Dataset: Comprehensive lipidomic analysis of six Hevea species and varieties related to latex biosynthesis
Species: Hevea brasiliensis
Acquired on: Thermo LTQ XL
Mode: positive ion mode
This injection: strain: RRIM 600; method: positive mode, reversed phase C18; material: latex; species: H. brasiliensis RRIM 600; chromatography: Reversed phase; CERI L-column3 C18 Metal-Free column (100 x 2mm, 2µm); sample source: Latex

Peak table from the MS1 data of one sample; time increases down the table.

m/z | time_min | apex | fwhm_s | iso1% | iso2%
221.1 | 5.69 | 5.2e3 | 10 | - | -
1163.6 | 5.74 | 1.8e3 | 6 | - | -
415.0 | 5.76 | 5.3e3 | 27 | - | -
341.1 | 5.76 | 3.4e3 | 4 | - | -
341.1 | 5.83 | 3.2e3 | 6 | - | -
225.1 | 5.87 | 2.0e3 | 8 | - | -
203.2 | 5.87 | 1.9e3 | 7 | - | -
1146.6 | 5.89 | 2.8e3 | 46 | - | -
1129.9 | 5.90 | 5.9e3 | 47 | - | -
219.2 | 5.91 | 2.4e3 | 4 | - | -
503.1 | 5.94 | 4.8e3 | 24 | - | -
341.1 | 5.95 | 3.8e3 | 10 | - | -
1146.6 | 6.04 | 3.0e3 | 29 | - | -
341.1 | 6.07 | 3.5e3 | 4 | - | -
504.1 | 6.10 | 2.1e3 | 18 | - | -
359.0 | 6.12 | 5.0e3 | 13 | - | -
341.1 | 6.15 | 3.7e3 | 6 | - | -
1163.6 | 6.18 | 2.2e3 | 4 | - | -
341.1 | 6.20 | 4.2e3 | 20 | - | -
416.0 | 6.24 | 1.7e3 | 6 | - | -
359.0 | 6.29 | 4.1e3 | 34 | - | -
503.1 | 6.36 | 5.3e3 | 31 | - | -
223.1 | 6.40 | 2.5e3 | 10 | - | -
219.2 | 6.51 | 2.3e3 | 18 | - | -
503.1 | 6.59 | 5.3e3 | 14 | - | -
225.0 | 6.61 | 2.0e3 | 8 | - | -
219.1 | 6.62 | 2.0e3 | 4 | - | -
341.1 | 6.65 | 3.6e3 | 11 | - | -
1146.6 | 6.65 | 2.6e3 | 17 | - | -
415.1 | 6.66 | 1.9e3 | 6 | - | -
281.2 | 6.70 | 1.9e3 | 8 | - | -
341.1 | 6.72 | 4.8e3 | 12 | - | -
1106.7 | 6.72 | 3.6e3 | 138 | - | -
203.3 | 6.74 | 2.0e3 | 5 | - | -
221.1 | 6.87 | 4.7e3 | 61 | - | -
341.1 | 7.05 | 5.6e3 | 9 | - | -
223.1 | 7.15 | 3.0e3 | 26 | - | -
519.2 | 7.30 | 2.7e3 | 25 | - | -
225.0 | 7.33 | 1.7e3 | 9 | - | -
359.0 | 7.34 | 3.7e3 | 23 | - | -
